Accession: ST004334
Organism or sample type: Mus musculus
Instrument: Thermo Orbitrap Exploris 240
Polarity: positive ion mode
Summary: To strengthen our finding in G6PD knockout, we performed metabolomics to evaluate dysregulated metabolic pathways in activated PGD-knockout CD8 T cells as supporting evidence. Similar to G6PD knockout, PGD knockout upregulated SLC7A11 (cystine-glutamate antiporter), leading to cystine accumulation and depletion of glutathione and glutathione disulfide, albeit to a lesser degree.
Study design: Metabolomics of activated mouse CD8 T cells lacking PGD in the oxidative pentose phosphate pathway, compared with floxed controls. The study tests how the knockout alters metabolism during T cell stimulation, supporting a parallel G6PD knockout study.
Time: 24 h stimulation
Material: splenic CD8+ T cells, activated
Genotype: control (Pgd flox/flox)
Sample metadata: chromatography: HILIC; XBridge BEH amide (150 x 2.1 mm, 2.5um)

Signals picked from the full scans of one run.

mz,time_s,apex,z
664.529,246,6.7e4,-
392.287,246,6.3e4,-
676.493,246,6.0e4,-
199.169,246,5.7e4,-
310.118,246,5.5e4,-
310.142,246,5.2e4,-
129.102,246,3.8e4,-
202.089,247,3.8e5,-
408.232,247,2.2e5,1
124.052,247,1.5e5,-
141.139,247,5.5e4,-
792.627,247,5.1e4,-
420.332,247,5.0e4,-
760.513,247,4.9e4,-
639.229,247,4.5e4,-
211.200,247,4.4e4,-
398.210,247,4.0e4,-
354.185,248,4.3e5,1
802.632,248,5.3e4,-
836.544,249,7.6e5,1
812.545,249,3.3e5,1
840.576,249,2.0e5,1
123.058,249,1.7e5,-
200.231,249,1.6e5,-
930.607,249,1.3e5,1
928.591,249,1.2e5,1
798.566,249,1.2e5,1
435.444,249,9.7e4,1
909.547,249,7.6e4,1
239.140,249,6.8e4,-
610.184,249,6.0e4,1
706.571,249,5.6e4,-
907.531,249,4.9e4,-
190.144,249,4.7e4,-
887.563,249,4.7e4,-
926.576,249,4.7e4,-
244.191,249,4.2e4,-
187.144,249,3.9e4,-
636.417,249,3.8e4,-
281.095,250,7.3e5,1
